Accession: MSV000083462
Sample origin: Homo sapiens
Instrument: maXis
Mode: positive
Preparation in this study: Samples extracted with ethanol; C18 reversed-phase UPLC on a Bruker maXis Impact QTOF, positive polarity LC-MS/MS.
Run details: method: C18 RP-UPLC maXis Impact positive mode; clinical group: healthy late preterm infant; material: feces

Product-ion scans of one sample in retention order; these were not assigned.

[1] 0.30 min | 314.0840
mass/charge & Int. \\
314.085 & 98 \\
296.074 & 56 \\
276.106 & 43 \\
150.061 & 116 \\
149.060 & 999 \\
136.048 & 55 \\
105.033 & 386 \\

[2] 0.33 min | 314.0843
mass/charge & Int. \\
276.090 & 98 \\
248.095 & 58 \\
150.062 & 100 \\
149.059 & 999 \\
133.032 & 107 \\
106.037 & 47 \\
105.034 & 316 \\

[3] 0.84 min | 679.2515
mass/charge & Int. \\
467.251 & 41 \\
366.140 & 179 \\
365.135 & 999 \\
338.109 & 119 \\
337.103 & 559 \\

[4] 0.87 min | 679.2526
mass/charge & Int. \\
467.250 & 44 \\
366.140 & 218 \\
365.136 & 999 \\
338.110 & 98 \\
337.104 & 560 \\

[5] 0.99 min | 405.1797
mass/charge & Int. \\
341.162 & 95 \\
263.081 & 415 \\
246.074 & 94 \\
245.070 & 714 \\
243.172 & 46 \\
235.086 & 386 \\
227.060 & 49 \\
218.078 & 92 \\
217.075 & 999 \\
199.064 & 373 \\
181.056 & 56 \\

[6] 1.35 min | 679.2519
mass/charge & Int. \\
366.141 & 186 \\
365.136 & 999 \\
338.108 & 95 \\
337.104 & 543 \\

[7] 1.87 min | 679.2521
mass/charge & Int. \\
366.142 & 246 \\
365.136 & 999 \\
338.108 & 116 \\
337.106 & 592 \\

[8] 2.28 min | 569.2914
mass/charge & Int. \\
389.229 & 75 \\
371.220 & 89 \\
353.208 & 121 \\
325.211 & 40 \\
324.202 & 195 \\
323.197 & 999 \\
277.189 & 54 \\
251.124 & 48 \\
245.187 & 75 \\
230.141 & 54 \\
210.112 & 56 \\
196.133 & 91 \\
164.108 & 143 \\

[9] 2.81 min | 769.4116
mass/charge & Int. \\
769.413 & 131 \\
751.402 & 113 \\
589.349 & 86 \\
554.329 & 310 \\
553.326 & 999 \\
535.316 & 256 \\
524.319 & 255 \\
523.315 & 844 \\
487.266 & 98 \\
452.278 & 89 \\
445.305 & 99 \\
434.267 & 314 \\
416.257 & 166 \\
405.260 & 88 \\
404.256 & 351 \\
392.193 & 125 \\
371.222 & 129 \\
353.209 & 133 \\
343.224 & 124 \\
336.201 & 142 \\
335.198 & 724 \\
325.214 & 146 \\
317.187 & 342 \\
308.207 & 132 \\
307.204 & 684 \\
306.191 & 112 \\
305.187 & 656 \\
289.191 & 159 \\
279.207 & 76 \\
278.195 & 111 \\
277.192 & 599 \\
230.138 & 133 \\
227.176 & 140 \\
219.136 & 173 \\
196.135 & 221 \\
194.119 & 83 \\

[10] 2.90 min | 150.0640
mass/charge & Int. \\
106.048 & 67 \\
105.035 & 999 \\
95.049 & 267 \\
77.039 & 164 \\

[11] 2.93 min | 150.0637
mass/charge & Int. \\
106.040 & 44 \\
105.035 & 999 \\
95.050 & 293 \\
77.040 & 188 \\

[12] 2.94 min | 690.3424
mass/charge & Int. \\
460.213 & 44 \\
442.202 & 75 \\
424.193 & 82 \\
347.127 & 83 \\
329.118 & 151 \\
311.107 & 57 \\
248.097 & 53 \\
214.128 & 122 \\
213.124 & 999 \\
116.071 & 47 \\

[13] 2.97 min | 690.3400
mass/charge & Int. \\
460.217 & 49 \\
442.205 & 70 \\
424.192 & 78 \\
347.128 & 60 \\
329.119 & 125 \\
326.208 & 50 \\
311.107 & 62 \\
281.099 & 44 \\
248.096 & 40 \\
214.128 & 156 \\
213.124 & 999 \\

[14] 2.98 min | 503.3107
mass/charge & Int. \\
501.281 & 44 \\
500.328 & 47 \\
454.208 & 67 \\
437.241 & 71 \\
387.144 & 54 \\
296.150 & 51 \\
285.184 & 188 \\
285.118 & 48 \\
267.154 & 75 \\
261.115 & 59 \\
257.188 & 278 \\
219.136 & 80 \\
185.167 & 80 \\
181.050 & 62 \\
163.079 & 44 \\
151.043 & 75 \\
149.062 & 82 \\
145.107 & 103 \\
144.103 & 999 \\
89.062 & 45 \\
86.095 & 107 \\

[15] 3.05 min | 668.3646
mass/charge & Int. \\
650.354 & 51 \\
488.301 & 44 \\
470.288 & 49 \\
453.279 & 106 \\
452.277 & 397 \\
435.269 & 47 \\
434.268 & 203 \\
423.272 & 281 \\
422.267 & 999 \\
392.192 & 62 \\
353.208 & 42 \\
343.224 & 42 \\
337.106 & 44 \\
335.201 & 146 \\
325.215 & 87 \\
317.186 & 68 \\
309.185 & 97 \\
308.205 & 45 \\
307.204 & 221 \\
306.191 & 76 \\
305.187 & 332 \\
289.194 & 69 \\
279.207 & 58 \\
278.196 & 100 \\
277.193 & 532 \\
230.139 & 75 \\
227.176 & 85 \\
212.130 & 64 \\
199.182 & 109 \\
196.133 & 184 \\
194.118 & 51 \\
164.108 & 72 \\

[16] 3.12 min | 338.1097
mass/charge & Int. \\
338.111 & 999 \\
336.152 & 135 \\
323.199 & 256 \\
322.203 & 129 \\
321.223 & 165 \\
320.223 & 119 \\
319.206 & 236 \\
318.210 & 123 \\
253.157 & 347 \\
252.096 & 126 \\
237.163 & 162 \\
235.147 & 132 \\
223.145 & 163 \\
220.133 & 124 \\
205.133 & 209 \\
177.139 & 162 \\
173.136 & 132 \\
121.065 & 130 \\
109.071 & 146 \\
105.037 & 184 \\

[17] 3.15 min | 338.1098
mass/charge & Int. \\
338.109 & 999 \\
336.208 & 295 \\
336.183 & 298 \\
323.195 & 583 \\
320.202 & 343 \\
319.209 & 217 \\
303.165 & 248 \\
277.199 & 309 \\
249.164 & 335 \\
237.165 & 231 \\
235.147 & 436 \\
219.155 & 242 \\
205.092 & 256 \\
195.115 & 234 \\
191.084 & 259 \\
186.059 & 262 \\
181.053 & 405 \\
167.072 & 431 \\
139.123 & 928 \\
134.098 & 343 \\
121.065 & 363 \\
105.037 & 321 \\
86.098 & 366 \\

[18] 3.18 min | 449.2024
mass/charge & Int. \\
449.203 & 999 \\
447.206 & 50 \\
431.237 & 52 \\
272.150 & 106 \\
218.125 & 60 \\
215.025 & 64 \\
181.050 & 128 \\
178.124 & 162 \\
120.080 & 79 \\
86.095 & 86 \\

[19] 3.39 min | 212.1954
mass/charge & Int. \\
192.101 & 53 \\
149.060 & 315 \\
112.087 & 147 \\
106.037 & 99 \\
105.034 & 423 \\
95.050 & 67 \\
71.071 & 55 \\
70.067 & 999 \\

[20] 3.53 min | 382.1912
mass/charge & Int. \\
382.195 & 49 \\
249.144 & 172 \\
248.141 & 999 \\
150.067 & 120 \\
149.060 & 67 \\

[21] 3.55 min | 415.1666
mass/charge & Int. \\
413.270 & 42 \\
281.093 & 80 \\
264.084 & 89 \\
263.082 & 999 \\
246.074 & 88 \\
245.071 & 857 \\
227.060 & 216 \\
189.044 & 49 \\
173.061 & 47 \\

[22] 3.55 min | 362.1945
mass/charge & Int. \\
362.194 & 381 \\
360.187 & 148 \\
359.688 & 211 \\
359.189 & 69 \\
338.175 & 50 \\
337.674 & 74 \\
337.175 & 83 \\
322.131 & 46 \\
281.088 & 42 \\
277.100 & 49 \\
263.083 & 65 \\
251.083 & 84 \\
245.069 & 105 \\
242.142 & 40 \\
239.140 & 40 \\
233.069 & 58 \\
227.109 & 48 \\
227.063 & 53 \\
207.058 & 55 \\
196.087 & 59 \\
181.040 & 46 \\
178.089 & 84 \\
177.113 & 76 \\
164.081 & 119 \\
163.077 & 999 \\
163.025 & 45 \\
162.065 & 42 \\
144.075 & 48 \\
133.087 & 119 \\
121.066 & 119 \\
111.046 & 40 \\
106.039 & 73 \\
105.034 & 740 \\
89.061 & 173 \\

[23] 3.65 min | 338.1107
mass/charge & Int. \\
338.110 & 392 \\
336.214 & 274 \\
323.236 & 133 \\
323.209 & 99 \\
322.219 & 243 \\
321.219 & 999 \\
320.232 & 86 \\
319.207 & 84 \\
318.212 & 469 \\
303.210 & 374 \\
293.221 & 135 \\
293.185 & 140 \\
275.215 & 210 \\
275.178 & 87 \\
253.197 & 114 \\
250.152 & 138 \\
249.197 & 121 \\
233.165 & 95 \\
221.164 & 95 \\
215.027 & 110 \\
193.135 & 87 \\
181.088 & 95 \\
178.086 & 102 \\
170.059 & 86 \\
164.111 & 94 \\
149.098 & 122 \\
105.072 & 92 \\
105.035 & 126 \\
87.046 & 90 \\

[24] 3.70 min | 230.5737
mass/charge & Int. \\
216.028 & 76 \\
215.024 & 718 \\
197.013 & 444 \\
179.003 & 272 \\
163.029 & 68 \\
160.993 & 125 \\
150.063 & 80 \\
149.061 & 567 \\
106.038 & 102 \\
105.035 & 999 \\
95.050 & 112 \\
77.040 & 76 \\

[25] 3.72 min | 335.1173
mass/charge & Int. \\
286.071 & 61 \\
285.067 & 503 \\
267.056 & 323 \\
249.045 & 60 \\
231.074 & 42 \\
230.072 & 999 \\
225.066 & 101 \\
216.028 & 42 \\
215.024 & 559 \\
207.056 & 134 \\
197.014 & 355 \\
181.040 & 158 \\
179.003 & 185 \\
163.029 & 193 \\
160.993 & 79 \\
149.061 & 178 \\
145.018 & 75 \\
106.038 & 61 \\
105.035 & 828 \\

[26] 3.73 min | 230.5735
mass/charge & Int. \\
216.029 & 75 \\
215.024 & 818 \\
198.017 & 47 \\
197.014 & 522 \\
181.040 & 42 \\
179.003 & 299 \\
163.030 & 53 \\
160.993 & 129 \\
150.064 & 91 \\
149.061 & 452 \\
106.038 & 105 \\
105.035 & 999 \\
95.051 & 139 \\
77.039 & 56 \\

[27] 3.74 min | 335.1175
mass/charge & Int. \\
286.069 & 65 \\
285.066 & 515 \\
268.058 & 42 \\
267.056 & 338 \\
249.045 & 60 \\
233.036 & 44 \\
231.075 & 56 \\
230.072 & 999 \\
225.066 & 102 \\
216.027 & 44 \\
215.024 & 628 \\
207.055 & 147 \\
197.014 & 358 \\
181.040 & 175 \\
179.003 & 203 \\
163.029 & 211 \\
160.992 & 68 \\
149.061 & 217 \\
145.018 & 71 \\
106.039 & 57 \\
105.034 & 880 \\

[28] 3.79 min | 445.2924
mass/charge & Int. \\
234.082 & 150 \\
233.080 & 999 \\
177.114 & 65 \\
133.087 & 126 \\
89.061 & 115 \\

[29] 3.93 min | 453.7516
mass/charge & Int. \\
451.266 & 109 \\
403.713 & 42 \\
403.216 & 50 \\
284.139 & 44 \\
277.099 & 79 \\
251.080 & 68 \\
246.091 & 61 \\
233.075 & 47 \\
224.082 & 47 \\
221.139 & 42 \\
218.099 & 41 \\
207.057 & 54 \\
196.088 & 118 \\
177.115 & 143 \\
174.075 & 96 \\
149.063 & 40 \\
146.053 & 65 \\
145.051 & 999 \\
144.078 & 114 \\
139.054 & 53 \\
133.087 & 372 \\
124.083 & 51 \\
101.024 & 90 \\
99.045 & 115 \\
89.061 & 236 \\

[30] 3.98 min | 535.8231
mass/charge & Int. \\
513.281 & 47 \\
337.106 & 41 \\
277.099 & 52 \\
251.081 & 46 \\
221.141 & 159 \\
188.104 & 60 \\
177.114 & 512 \\
166.092 & 115 \\
155.101 & 80 \\
144.078 & 225 \\
134.091 & 60 \\
133.087 & 999 \\
131.072 & 55 \\
124.082 & 95 \\
102.068 & 98 \\
89.061 & 652 \\
87.047 & 68 \\

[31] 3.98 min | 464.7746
mass/charge & Int. \\
177.113 & 161 \\
146.053 & 65 \\
145.051 & 999 \\
133.087 & 353 \\
124.082 & 76 \\
102.068 & 54 \\
101.025 & 105 \\
99.046 & 158 \\
89.061 & 228 \\
80.057 & 51 \\

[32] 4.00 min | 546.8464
mass/charge & Int. \\
545.293 & 84 \\
338.111 & 197 \\
337.107 & 999 \\
233.080 & 136 \\
221.140 & 113 \\
178.117 & 44 \\
177.114 & 430 \\
175.098 & 41 \\
166.092 & 56 \\
155.101 & 113 \\
146.096 & 56 \\
144.078 & 104 \\
134.090 & 49 \\
133.087 & 862 \\
131.070 & 47 \\
124.082 & 113 \\
111.075 & 44 \\
102.069 & 139 \\
90.064 & 43 \\
89.061 & 596 \\
87.045 & 47 \\
80.056 & 49 \\

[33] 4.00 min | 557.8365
mass/charge & Int. \\
277.097 & 71 \\
221.140 & 168 \\
188.105 & 99 \\
178.116 & 67 \\
177.114 & 532 \\
175.098 & 41 \\
166.092 & 189 \\
155.100 & 55 \\
144.078 & 338 \\
134.090 & 57 \\
133.087 & 999 \\
131.072 & 64 \\
124.082 & 101 \\
102.068 & 79 \\
89.061 & 595 \\
87.045 & 46 \\
80.056 & 44 \\

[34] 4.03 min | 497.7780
mass/charge & Int. \\
481.263 & 42 \\
450.249 & 55 \\
447.240 & 42 \\
277.099 & 58 \\
233.104 & 51 \\
221.140 & 52 \\
218.102 & 78 \\
196.088 & 70 \\
177.114 & 231 \\
174.074 & 61 \\
166.092 & 84 \\
146.053 & 65 \\
145.051 & 999 \\
144.078 & 122 \\
133.087 & 445 \\
124.082 & 75 \\
102.069 & 57 \\
101.024 & 52 \\
99.045 & 97 \\
89.061 & 343 \\
87.046 & 47 \\

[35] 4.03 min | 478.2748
mass/charge & Int. \\
300.144 & 267 \\
299.141 & 999 \\
267.159 & 48 \\
177.114 & 56 \\
145.051 & 252 \\
133.088 & 152 \\
124.083 & 65 \\
102.069 & 70 \\
99.046 & 56 \\
89.061 & 136 \\

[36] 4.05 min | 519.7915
mass/charge & Int. \\
472.260 & 41 \\
246.096 & 51 \\
233.104 & 74 \\
221.140 & 67 \\
218.101 & 42 \\
196.087 & 60 \\
177.114 & 235 \\
174.074 & 72 \\
166.091 & 87 \\
146.054 & 75 \\
145.051 & 999 \\
144.078 & 112 \\
133.087 & 412 \\
124.083 & 57 \\
102.069 & 49 \\
101.024 & 48 \\
99.045 & 100 \\
89.061 & 281 \\

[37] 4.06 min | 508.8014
mass/charge & Int. \\
233.104 & 66 \\
221.140 & 42 \\
189.077 & 45 \\
177.114 & 170 \\
146.054 & 72 \\
145.051 & 999 \\
144.078 & 49 \\
133.087 & 414 \\
124.083 & 68 \\
102.069 & 79 \\
101.024 & 56 \\
99.045 & 117 \\
89.061 & 279 \\
87.045 & 49 \\

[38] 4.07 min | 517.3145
mass/charge & Int. \\
481.269 & 56 \\
268.108 & 40 \\
246.098 & 51 \\
233.104 & 86 \\
224.085 & 45 \\
221.140 & 65 \\
218.103 & 48 \\
196.087 & 68 \\
177.114 & 238 \\
174.073 & 59 \\
166.092 & 72 \\
146.054 & 68 \\
145.051 & 999 \\
144.079 & 99 \\
134.090 & 44 \\
133.087 & 491 \\
124.082 & 73 \\
102.069 & 63 \\
101.024 & 46 \\
99.045 & 109 \\
89.061 & 328 \\
87.045 & 46 \\

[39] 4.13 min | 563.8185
mass/charge & Int. \\
516.288 & 42 \\
277.131 & 44 \\
246.096 & 41 \\
233.104 & 77 \\
221.141 & 80 \\
196.088 & 48 \\
189.077 & 43 \\
188.105 & 44 \\
177.114 & 236 \\
174.074 & 47 \\
166.092 & 103 \\
146.054 & 64 \\
145.051 & 999 \\
144.078 & 128 \\
133.087 & 445 \\
124.082 & 62 \\
101.025 & 48 \\
99.045 & 87 \\
89.061 & 281 \\

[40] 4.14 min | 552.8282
mass/charge & Int. \\
233.104 & 69 \\
225.071 & 44 \\
221.140 & 57 \\
213.124 & 47 \\
189.077 & 48 \\
177.114 & 226 \\
155.101 & 49 \\
146.095 & 64 \\
146.054 & 58 \\
145.051 & 999 \\
144.079 & 64 \\
133.087 & 450 \\
124.082 & 98 \\
102.069 & 75 \\
101.025 & 59 \\
99.045 & 98 \\
89.061 & 306 \\
80.057 & 41 \\
73.031 & 43 \\
